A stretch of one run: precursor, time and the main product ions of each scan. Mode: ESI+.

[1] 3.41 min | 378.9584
(185.0509,1000)
(335.0771,944)
(361.3210,693)
(251.1649,669)
(157.1131,613)
(344.1792,611)
(293.2426,604)
(309.3389,563)
(253.0770,544)
(183.1779,540)
(309.0909,449)
(249.1156,442)
(225.9906,427)
(171.0350,393)
(158.9742,382)
(255.2719,344)
(285.1473,325)
(251.9990,323)
(107.0826,291)
(226.1858,288)
(359.0843,286)
(237.0849,275)
(123.0529,268)
(137.0532,265)
(294.1466,258)
(317.2404,231)
(322.2098,225)
(250.1687,223)

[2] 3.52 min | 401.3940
(132.9876,1000)
(355.2422,761)
(295.1319,687)
(145.0417,654)
(251.9906,649)
(215.0411,617)
(228.2719,605)
(313.0851,550)
(176.9887,513)
(339.3020,491)
(207.1306,488)
(383.1395,426)
(372.8969,387)
(310.0219,365)
(284.0844,362)
(340.1248,360)
(357.2062,351)
(320.0541,350)
(233.0569,323)
(251.1356,323)
(384.1017,282)
(121.9594,279)
(171.1074,270)
(178.9908,262)
(277.0529,192)
(324.3042,175)
(269.0534,171)
(186.0842,161)

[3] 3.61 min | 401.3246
(133.1751,1000)
(177.0634,814)
(314.0655,660)
(195.0561,657)
(295.1566,594)
(383.1415,518)
(221.1782,449)
(206.9529,437)
(145.0161,426)
(357.1724,406)
(313.0731,404)
(358.0936,343)
(324.8968,310)
(379.1347,303)
(171.0771,275)
(252.2721,253)
(189.0197,250)
(126.9909,224)
(287.0479,211)
(269.1476,203)
(267.8984,190)
(385.1158,166)
(262.9661,161)
(251.0308,160)
(224.2428,153)
(336.9280,145)
(384.1439,141)
(296.1294,139)

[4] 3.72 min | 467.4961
(423.1656,1000)
(381.2701,973)
(375.3656,749)
(449.0258,731)
(409.1477,686)
(449.2099,647)
(408.9615,629)
(441.1470,625)
(400.2097,526)
(395.1470,523)
(430.4906,511)
(402.8029,509)
(337.1717,506)
(451.1115,452)
(340.3344,447)
(348.9906,443)
(335.0530,438)
(458.4591,431)
(448.2992,427)
(310.0217,425)
(450.2717,414)
(332.1374,384)
(455.4286,379)
(426.1479,374)
(315.0217,369)
(334.0221,364)
(457.8658,358)
(326.2716,355)

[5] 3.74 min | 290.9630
(256.0844,1000)
(219.0531,926)
(190.9906,905)
(272.9841,723)
(215.0528,695)
(259.2112,685)
(272.0529,654)
(205.1148,499)
(261.0858,476)
(177.0845,441)
(286.9905,431)
(167.9588,391)
(202.9591,386)
(227.2086,332)
(144.0845,303)
(257.0530,287)
(129.0828,206)
(273.1165,169)
(261.2695,143)
(255.0216,118)
(259.0169,110)
(230.8854,42)

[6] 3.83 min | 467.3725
(423.1943,1000)
(449.2224,582)
(439.8662,354)
(432.0114,337)
(446.8584,271)
(361.1938,265)
(448.0461,247)
(334.1489,247)
(228.9906,234)
(464.5224,221)
(421.0322,217)
(376.0544,208)
(429.9923,201)
(368.0222,190)
(423.8656,189)
(446.0316,186)
(306.0529,182)
(261.1221,176)
(316.8969,176)
(413.9907,175)
(332.9319,175)
(405.9806,174)
(392.6821,172)
(451.0055,165)
(393.3969,165)
(379.3049,151)
(450.0562,148)
(342.9129,142)

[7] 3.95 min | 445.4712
(133.0872,1000)
(401.1743,763)
(357.1707,518)
(239.0810,468)
(339.1428,435)
(177.0260,412)
(295.0471,410)
(215.1085,346)
(221.0633,327)
(145.0407,267)
(195.0591,238)
(189.0186,202)
(427.1578,191)
(177.1946,183)
(207.0790,181)
(283.0812,169)
(313.1121,143)
(429.1104,140)
(251.1005,131)
(402.2775,131)
(163.0104,123)
(146.0222,112)
(233.0473,104)
(219.9924,101)
(157.1202,100)
(171.0452,97)
(286.9758,95)
(386.9594,91)

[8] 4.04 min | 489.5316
(401.1824,1000)
(177.0679,798)
(445.2104,667)
(295.1121,618)
(215.0881,517)
(239.0892,409)
(189.0506,393)
(383.1812,356)
(145.0642,352)
(339.1442,346)
(283.1146,299)
(171.0552,287)
(251.0161,262)
(471.1731,235)
(194.9978,219)
(357.1586,190)
(207.0986,167)
(221.1013,156)
(402.1755,153)
(251.1734,133)
(296.0258,115)
(446.1985,115)
(427.1938,91)
(431.0038,91)
(175.0546,88)
(233.0439,85)
(259.1005,84)
(163.0638,80)

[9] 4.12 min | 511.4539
(467.1641,1000)
(493.2107,463)
(423.1854,424)
(449.1479,406)
(405.1912,390)
(361.1810,339)
(473.8030,266)
(492.3634,238)
(476.0811,230)
(468.2615,229)
(503.2094,199)
(244.9906,191)
(426.9591,157)
(449.4665,144)
(412.1157,127)
(185.0531,122)
(383.8658,118)
(346.7719,115)
(492.8722,107)
(267.7094,102)
(457.1781,102)
(306.1185,101)
(273.1086,101)
(281.1155,100)
(304.9905,98)
(480.4593,95)
(404.9999,94)
(406.0843,93)

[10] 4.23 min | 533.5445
(177.0674,1000)
(445.1935,932)
(215.0679,872)
(489.2387,828)
(295.1690,713)
(239.0577,536)
(427.2349,447)
(401.2204,315)
(383.0018,291)
(251.1030,285)
(189.1885,251)
(296.1391,241)
(171.1322,222)
(446.2655,221)
(283.0713,216)
(327.1992,191)
(383.2310,191)
(195.0355,178)
(515.1967,158)
(339.1274,152)
(233.0252,147)
(313.1440,146)
(428.0762,135)
(265.0917,133)
(207.0250,129)
(490.2591,112)
(471.1043,107)
(340.2094,103)

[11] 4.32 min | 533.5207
(177.0141,1000)
(489.2052,636)
(215.0436,627)
(445.3016,497)
(189.0494,455)
(239.0854,440)
(295.0900,391)
(221.0388,354)
(515.1696,354)
(446.1672,335)
(401.2339,298)
(283.0983,289)
(251.1359,271)
(338.9460,269)
(265.0382,267)
(427.1866,258)
(357.1585,222)
(259.1958,215)
(472.1503,193)
(163.0834,185)
(471.1730,178)
(490.2529,178)
(383.1542,176)
(233.0488,168)
(195.0645,168)
(171.0460,163)
(339.1163,157)
(402.0659,145)

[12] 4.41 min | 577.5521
(533.2563,1000)
(489.2481,842)
(383.1154,763)
(177.0484,656)
(239.0540,467)
(215.1358,392)
(515.2363,371)
(295.2297,345)
(233.0192,340)
(471.2455,305)
(427.3125,284)
(221.1270,248)
(283.0872,241)
(491.1226,234)
(471.0228,214)
(327.0867,214)
(415.2095,205)
(504.2094,204)
(385.1161,193)
(407.2055,189)
(339.1644,184)
(441.5222,169)
(207.1395,162)
(259.1387,161)
(176.7914,160)
(328.1468,158)
(252.1525,157)
(189.0011,156)

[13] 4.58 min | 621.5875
(239.0877,1000)
(283.0207,896)
(339.1605,890)
(577.2111,644)
(427.1613,575)
(530.9716,563)
(471.1849,559)
(533.2086,491)
(327.1152,488)
(602.0255,443)
(605.2744,425)
(383.1333,413)
(490.1635,388)
(294.9893,340)
(559.0886,338)
(327.2753,331)
(357.1394,312)
(462.1468,301)
(177.0089,290)
(232.0852,290)
(602.8854,261)
(251.1551,260)
(401.2117,260)
(209.0218,245)
(194.9567,228)
(515.1486,228)
(282.7407,221)
(603.1900,221)

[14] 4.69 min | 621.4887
(577.2186,1000)
(603.2068,804)
(605.2404,650)
(239.1273,623)
(533.2479,532)
(589.0370,461)
(606.1655,418)
(604.5056,349)
(560.1481,345)
(601.9382,326)
(283.0446,312)
(486.1816,312)
(214.9610,269)
(221.0387,269)
(583.9916,262)
(333.0071,259)
(485.1942,256)
(336.0217,251)
(261.0849,250)
(532.9281,248)
(604.2147,248)
(371.1139,235)
(327.1810,214)
(296.1170,212)
(587.0546,212)
(383.0533,208)
(598.0530,204)
(471.2762,204)

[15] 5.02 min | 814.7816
(797.3638,1000)
(798.3965,437)
(444.1725,319)
(391.1141,122)
(445.1692,84)
(795.9665,66)
(749.9700,65)
(753.3667,59)
(283.0919,42)
(752.9969,41)
(239.1330,38)
(768.0963,37)
(661.5322,36)
(751.1592,32)
(577.2739,29)
(779.2357,29)
(603.0234,29)
(396.2406,28)
(754.2239,28)
(658.4913,28)
(397.0358,26)
(382.8998,26)
(633.5225,26)
(693.0402,26)
(665.0947,25)
(693.8931,25)
(794.9429,24)
(559.2322,24)

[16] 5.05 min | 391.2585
(331.0595,1000)
(332.1440,355)
(372.1381,275)
(371.0112,215)
(149.0031,178)
(371.2398,167)
(353.1513,167)
(343.0070,117)
(321.0855,114)
(295.0844,114)
(369.0121,96)
(377.9625,89)
(309.0231,87)
(374.0565,86)
(381.1188,83)
(202.9601,82)
(292.1193,80)
(343.9291,78)
(351.0721,74)
(133.1468,73)
(344.1475,70)
(263.1412,69)
(224.9282,67)
(295.9624,66)
(181.9593,66)
(342.0849,60)
(376.9593,58)
(384.9905,55)

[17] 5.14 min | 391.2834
(373.1300,1000)
(372.1936,739)
(375.1830,706)
(331.1350,647)
(249.0836,329)
(368.7843,327)
(362.0861,316)
(331.9106,296)
(149.0778,293)
(383.1468,286)
(239.2721,282)
(163.9285,281)
(325.2092,268)
(371.1085,267)
(381.7405,253)
(191.0532,249)
(277.0870,244)
(266.1091,240)
(274.1470,196)
(303.1717,192)
(337.1666,184)
(303.3718,175)
(355.2002,166)
(374.2295,165)
(270.0532,158)
(253.1163,155)
(219.9594,153)
(279.0559,151)

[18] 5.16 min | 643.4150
(624.1666,1000)
(625.0688,786)
(555.1202,565)
(599.2504,460)
(366.2093,321)
(626.1698,314)
(526.0265,313)
(392.0247,299)
(524.9755,298)
(578.9043,285)
(316.1156,274)
(608.1687,264)
(625.8991,263)
(356.0530,261)
(552.0087,252)
(333.0122,227)
(373.9788,225)
(549.8346,225)
(632.1580,221)
(597.0156,220)
(580.1923,211)
(561.2306,205)
(506.3664,202)
(537.2988,197)
(613.8657,194)
(617.4285,190)
(633.1750,185)
(490.2674,177)

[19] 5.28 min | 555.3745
(537.0943,1000)
(536.0110,923)
(538.1126,798)
(289.0721,484)
(539.0992,376)
(373.9793,353)
(458.4923,233)
(521.0724,228)
(511.1626,219)
(531.8675,218)
(287.1133,195)
(455.1420,189)
(518.1649,171)
(291.1746,168)
(467.2183,150)
(555.3792,147)
(327.1159,143)
(188.9906,142)
(392.0278,133)
(520.0900,132)
(492.0038,127)
(360.9906,123)
(545.4906,118)
(353.1475,114)
(464.2098,112)
(423.9597,110)
(437.1320,107)
(429.9908,107)

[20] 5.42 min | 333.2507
(315.0649,1000)
(275.0945,803)
(297.0101,232)
(265.0090,181)
(313.2051,165)
(316.0626,144)
(255.0912,103)
(276.0642,96)
(271.0264,91)
(273.0967,90)
(319.0126,51)
(288.0961,49)
(313.9832,49)
(297.9930,48)
(238.0098,44)
(244.9906,38)
(229.1741,37)
(261.0467,37)
(274.0543,35)
(259.0485,33)
(177.0981,33)
(318.1474,33)
(241.0845,32)
(253.0432,31)
(235.7718,31)
(258.0112,29)
(219.0318,28)
(289.2371,27)

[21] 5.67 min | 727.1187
(709.3398,1000)
(708.1968,366)
(710.2687,295)
(373.0773,188)
(707.1274,136)
(690.1159,123)
(691.1306,120)
(664.2117,99)
(375.0830,91)
(391.0850,80)
(683.0712,65)
(390.0061,65)
(689.2122,58)
(662.9242,54)
(283.0893,53)
(707.3279,48)
(664.9518,47)
(646.1274,47)
(509.9594,40)
(695.9127,36)
(629.2129,36)
(346.0190,35)
(597.8739,33)
(568.0825,32)
(460.0599,31)
(300.1244,31)
(672.2080,30)
(667.3206,30)

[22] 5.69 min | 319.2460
(301.0769,1000)
(283.0937,391)
(302.0738,151)
(299.0797,108)
(257.0608,71)
(284.1015,69)
(231.0419,64)
(300.0558,53)
(217.0462,46)
(267.0850,40)
(255.1658,39)
(203.0552,37)
(186.9956,33)
(273.0037,33)
(193.0092,30)
(259.1069,28)
(275.1993,27)
(205.0443,26)
(232.1229,26)
(149.0585,26)
(266.0248,25)
(249.0423,25)
(201.0471,22)
(241.0736,21)

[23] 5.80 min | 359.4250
(315.1144,1000)
(341.1016,464)
(316.1049,177)
(313.1494,114)
(342.1017,78)
(323.1071,41)
(324.1205,21)

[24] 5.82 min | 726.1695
(664.1245,1000)
(708.1550,925)
(709.2548,523)
(665.0909,347)
(391.0413,251)
(389.9918,211)
(638.1036,207)
(690.1222,205)
(646.1359,202)
(602.0762,186)
(724.4587,183)
(662.0802,170)
(291.9575,160)
(620.1346,154)
(682.1548,149)
(348.0483,123)
(723.3318,113)
(647.0507,112)
(706.1237,107)
(346.0462,99)
(603.0375,93)
(392.0227,78)
(374.0498,76)
(621.0551,75)
(691.1110,74)
(375.0792,73)
(373.0912,71)
(596.0469,68)

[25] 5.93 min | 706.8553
(560.3386,1000)
(398.3174,446)
(561.3121,343)
(399.3309,80)
(562.2968,61)
(380.4076,53)
(381.2636,24)

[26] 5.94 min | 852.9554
(706.3959,1000)
(707.4214,461)
(398.3284,184)
(708.3933,149)
(399.3814,57)
(380.3177,48)
(560.3113,42)
(400.2867,24)
(839.3971,23)

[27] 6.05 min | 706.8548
(560.3329,1000)
(398.3184,417)
(561.3387,375)
(399.3375,112)
(380.3197,53)
(562.3322,51)
(400.2777,26)
(687.1328,26)

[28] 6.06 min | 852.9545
(706.4398,1000)
(707.3670,438)
(398.3231,233)
(708.4174,100)
(399.3275,60)
(560.3702,43)
(380.2595,22)

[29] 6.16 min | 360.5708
(315.1079,1000)
(316.1429,198)
(341.0998,154)
(343.0997,72)
(317.1095,32)
(342.1256,27)
(301.1469,20)

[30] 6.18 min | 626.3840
(488.1312,1000)
(489.1412,264)
(462.1585,130)
(460.1494,75)
(364.0862,66)
(608.2369,53)
(607.1406,43)
(609.1638,38)
(463.2216,34)
(490.1333,33)
(365.0825,32)
(461.1405,27)
(359.1105,27)

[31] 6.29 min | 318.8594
(299.0882,1000)
(301.0951,555)
(283.0924,538)
(300.1240,199)
(265.1036,193)
(277.1654,127)
(255.1227,106)
(281.1147,99)
(229.0316,92)
(271.0793,81)
(259.1162,78)
(284.1561,77)
(257.1075,75)
(273.1169,59)
(241.0251,59)
(302.0457,59)
(231.0875,55)
(189.0489,53)
(215.0856,51)
(163.0657,51)
(245.0816,50)
(177.0663,46)
(193.0598,44)
(203.0250,39)
(205.0584,38)
(243.0731,38)
(175.0584,36)
(282.1094,34)

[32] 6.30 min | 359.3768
(341.0838,1000)
(271.0071,198)
(315.1315,192)
(342.1326,188)
(316.1487,156)
(340.0761,147)
(323.1400,110)
(313.0844,65)
(280.9646,40)
(181.0220,40)
(319.1468,36)
(300.0725,36)
(310.9906,33)
(263.0531,31)
(313.8967,31)
(149.0219,30)
(258.9094,29)
(145.0575,29)
(295.0522,26)
(312.2404,26)
(323.8657,25)
(322.0219,24)
(120.0528,24)
(195.0704,23)
(227.0211,23)
(343.1490,22)

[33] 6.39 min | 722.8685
(704.1066,1000)
(634.0602,742)
(705.0954,539)
(388.0407,477)
(678.0944,420)
(390.0715,391)
(635.1074,383)
(389.0206,382)
(372.0530,350)
(653.0451,277)
(686.1010,222)
(636.1235,217)
(706.0654,216)
(660.0761,198)
(679.1030,193)
(687.1721,155)
(373.0331,147)
(652.0856,145)
(608.0434,132)
(590.0688,131)
(317.9875,119)
(370.0702,119)
(688.1193,118)
(371.0160,114)
(676.0900,112)
(340.0013,100)
(642.0927,93)
(322.0837,93)

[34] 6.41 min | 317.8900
(299.0687,1000)
(267.0698,329)
(231.0427,234)
(300.0564,188)
(281.0859,183)
(257.0587,101)
(203.0721,92)
(249.0269,91)
(255.1085,70)
(301.1036,55)
(205.0767,54)
(273.0645,43)
(268.0632,42)
(283.0681,38)
(282.0360,37)
(253.1230,34)
(243.0969,33)
(215.0386,31)
(245.0066,31)
(271.1464,29)
(239.0883,27)
(232.0207,25)
(217.0463,21)

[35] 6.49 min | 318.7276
(301.0833,1000)
(283.1044,775)
(299.1047,158)
(302.0332,131)
(231.0314,115)
(265.1025,114)
(284.1074,78)
(255.0986,74)
(205.0380,73)
(216.9971,72)
(257.1047,67)
(267.0287,62)
(215.0646,51)
(187.0552,48)
(300.1679,43)
(245.0702,43)
(249.0443,33)
(281.0636,30)
(239.1043,29)
(219.0508,25)
(241.0748,21)

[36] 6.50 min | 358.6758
(341.0280,1000)
(315.1059,341)
(342.2170,326)
(316.1323,197)
(182.1156,153)
(339.0121,140)
(180.9768,109)
(322.9639,102)
(259.0468,92)
(338.7896,80)
(339.9593,74)
(270.8031,68)
(296.9907,66)
(269.9465,59)
(226.0850,56)
(267.1158,46)
(240.3022,45)
(165.1153,44)
(321.0851,39)
(272.0508,39)
(268.9923,37)
(298.9901,29)
(254.0523,25)
(241.0197,25)
(339.3034,22)

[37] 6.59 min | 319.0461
(301.1152,1000)
(299.1135,703)
(283.1059,571)
(257.1086,191)
(231.0538,164)
(217.0890,156)
(284.0942,145)
(205.0486,144)
(300.1359,139)
(302.1071,135)
(265.0875,101)
(267.0475,86)
(255.1195,81)
(281.0905,80)
(249.0568,68)
(273.1792,67)
(187.0517,56)
(271.1018,50)
(233.0466,44)
(245.0377,43)
(275.1779,40)
(282.1072,38)
(258.1389,37)
(279.0678,34)
(235.0636,32)
(201.0765,32)
(203.0688,30)
(243.0266,28)

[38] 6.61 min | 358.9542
(269.0522,1000)
(341.1378,943)
(339.0077,833)
(315.1339,803)
(316.0784,426)
(270.0821,386)
(247.0352,293)
(193.1218,176)
(323.0706,164)
(298.0219,163)
(229.9279,154)
(181.0312,147)
(209.0732,144)
(343.9908,142)
(341.9879,137)
(158.1920,124)
(340.0284,109)
(227.2408,106)
(340.2454,99)
(110.9592,99)
(107.1349,98)
(201.1159,94)
(283.0524,90)
(259.1044,76)
(205.2097,74)
(206.0529,73)
(331.0530,71)
(151.9906,71)

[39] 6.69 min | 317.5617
(299.0607,1000)
(231.0114,388)
(249.0504,369)
(281.0756,300)
(267.0627,174)
(300.0548,171)
(273.0913,155)
(259.0215,111)
(255.0690,106)
(257.0517,90)
(301.0740,68)
(282.0515,60)
(215.0560,58)
(231.9942,51)
(275.0820,47)
(187.0909,45)
(250.0123,42)
(247.1029,38)
(283.0495,35)
(263.0315,33)
(217.0763,33)
(204.9875,32)
(164.9831,32)
(243.0365,32)
(268.0696,29)
(189.0193,29)
(213.0514,20)
(229.1252,20)

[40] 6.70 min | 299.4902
(281.0874,1000)
(231.0304,347)
(282.0748,254)
(257.0325,144)
(187.0073,135)
(263.0514,99)
(240.9817,94)
(253.0165,75)
(239.0615,63)
(216.9861,55)
(213.0363,50)
(253.2203,50)
(255.0392,45)
(225.0380,44)
(215.0472,43)
(232.0149,36)
(237.0556,32)
(271.1551,32)
(229.1177,26)
(216.0711,24)
(189.1064,23)
(242.9044,23)
(176.9896,21)

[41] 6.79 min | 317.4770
(299.0955,1000)
(249.0393,357)
(281.0508,326)
(231.0412,293)
(257.0963,257)
(267.0390,246)
(300.0689,236)
(273.0695,165)
(205.0107,107)
(259.0344,105)
(255.1320,88)
(275.1071,76)
(215.0863,67)
(232.0370,58)
(239.0898,55)
(247.0650,54)
(282.1229,52)
(217.0548,47)
(243.0963,38)
(187.0598,38)
(267.9966,38)
(263.1087,38)
(265.0002,36)
(245.0386,31)
(241.0248,30)
(250.0751,29)
(258.1036,29)
(203.0847,29)

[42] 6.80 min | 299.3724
(281.0757,1000)
(231.0370,362)
(257.0686,171)
(263.0452,164)
(282.0992,136)
(187.0573,115)
(253.0620,93)
(229.0305,92)
(239.0397,87)
(271.0948,68)
(215.0708,62)
(241.0581,62)
(255.0781,51)
(232.0615,42)
(217.0758,41)
(227.0670,28)
(254.0943,27)
(213.0633,25)
(241.9818,25)
(243.0448,24)
(266.1459,23)
(189.0344,23)
(164.9854,23)
(188.0294,23)
(176.9799,23)

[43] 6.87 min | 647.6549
(603.2839,1000)
(629.2721,769)
(604.2786,299)
(557.3187,281)
(630.2476,252)
(619.3366,186)
(585.2800,174)
(601.2958,162)
(611.3008,105)
(575.3571,95)
(558.2599,94)
(605.2469,82)
(500.3136,56)
(631.2634,53)
(506.3199,51)
(612.2898,51)
(602.3018,44)
(576.3329,39)
(501.3695,37)
(586.2949,36)
(620.3198,34)
(472.3083,30)
(516.1882,30)
(621.2592,24)
(541.2850,21)

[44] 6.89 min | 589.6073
(322.1378,1000)
(393.1698,663)
(323.1019,237)
(381.1779,179)
(209.0904,162)
(321.8036,156)
(181.1173,156)
(394.2016,119)
(268.0933,111)
(365.1820,52)
(476.2267,48)
(294.1137,43)
(571.3159,36)
(269.1108,31)
(209.9979,27)
(561.1957,26)
(382.1193,21)

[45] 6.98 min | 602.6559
(437.2507,1000)
(438.2595,256)
(584.2987,111)
(377.2520,87)
(455.2453,60)
(522.3005,54)
(566.2860,44)
(585.2852,44)
(439.2978,42)
(351.2310,38)
(395.2717,34)
(352.2461,27)
(393.2486,24)
(456.2347,23)
(567.3945,22)
(378.2795,21)
(556.3834,20)

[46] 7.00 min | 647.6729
(603.2941,1000)
(629.2814,692)
(604.2534,379)
(630.2757,273)
(557.3376,211)
(601.4263,175)
(585.2976,162)
(619.3275,162)
(611.2524,105)
(575.3250,92)
(558.2831,85)
(605.3143,80)
(500.3282,68)
(631.2932,62)
(586.2955,50)
(602.3386,45)
(501.3644,38)
(620.3183,37)
(472.3259,29)
(576.2947,28)
(583.3679,28)
(506.3104,25)
(559.3102,24)

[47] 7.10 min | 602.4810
(436.2481,1000)
(437.2691,424)
(435.2283,344)
(352.2410,294)
(351.2310,200)
(322.1382,91)
(438.2933,51)
(353.2391,45)
(349.2430,44)
(392.2001,44)
(350.2744,41)
(599.2296,41)
(407.2079,37)
(583.2341,36)
(418.2711,32)
(584.2798,26)
(417.2020,25)
(395.2217,23)
(391.3716,23)

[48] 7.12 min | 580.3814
(542.2662,1000)
(561.2317,849)
(543.2322,764)
(560.2455,758)
(311.2393,661)
(544.2540,579)
(524.2485,568)
(562.1970,491)
(359.2882,475)
(293.2165,460)
(525.2637,401)
(312.1577,368)
(507.2371,365)
(442.2258,357)
(360.1760,348)
(526.2275,343)
(499.2031,328)
(377.2135,314)
(294.2512,294)
(443.2373,279)
(563.1909,271)
(378.2002,271)
(498.3087,258)
(413.2859,242)
(250.0957,236)
(368.1824,226)
(444.2904,225)
(415.2239,216)

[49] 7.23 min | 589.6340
(393.1764,1000)
(322.1332,764)
(506.2674,541)
(381.1923,169)
(323.0762,115)
(209.1095,110)
(181.1029,102)
(268.1449,84)
(478.2261,54)
(294.1177,42)
(476.1940,42)
(392.2679,36)
(394.1466,32)
(407.2742,32)
(572.1640,31)
(210.0853,27)
(570.1333,22)

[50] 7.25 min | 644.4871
(419.2631,1000)
(584.2551,947)
(479.2529,508)
(585.2697,366)
(420.2775,308)
(496.2746,224)
(566.2943,165)
(480.2806,126)
(626.3318,95)
(497.2763,92)
(548.2900,89)
(586.3201,84)
(549.2959,73)
(359.2126,73)
(421.2731,66)
(437.2148,63)
(504.3204,63)
(567.2317,51)
(333.2610,45)
(522.2162,44)
(331.2437,43)
(550.3134,38)
(377.2412,34)
(564.3327,33)
(357.2655,31)
(608.2710,29)
(505.3507,29)
(627.2592,28)

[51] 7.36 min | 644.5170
(419.2308,1000)
(617.3359,984)
(584.2761,862)
(627.2036,752)
(599.3051,650)
(479.2668,600)
(504.2768,414)
(618.2795,318)
(625.1256,306)
(477.2656,265)
(628.2480,257)
(478.2141,227)
(585.3181,225)
(420.2794,214)
(626.0297,209)
(514.2583,201)
(496.2446,184)
(528.2777,180)
(566.3135,179)
(583.2606,173)
(418.2579,149)
(505.2560,136)
(609.2484,127)
(401.2759,117)
(600.3523,102)
(331.1907,98)
(480.2109,95)
(627.4032,94)

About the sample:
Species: Fungi
MS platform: amaZon X
Preparation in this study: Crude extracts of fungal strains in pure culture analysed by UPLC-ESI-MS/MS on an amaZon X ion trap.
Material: crude extract of pure fungal culture
Method: UPLC-ESI-MS/MS, amaZon X
Setting: root endosphere isolate
Dataset: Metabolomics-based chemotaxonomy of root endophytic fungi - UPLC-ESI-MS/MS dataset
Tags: Endophytes, Fungi
Repository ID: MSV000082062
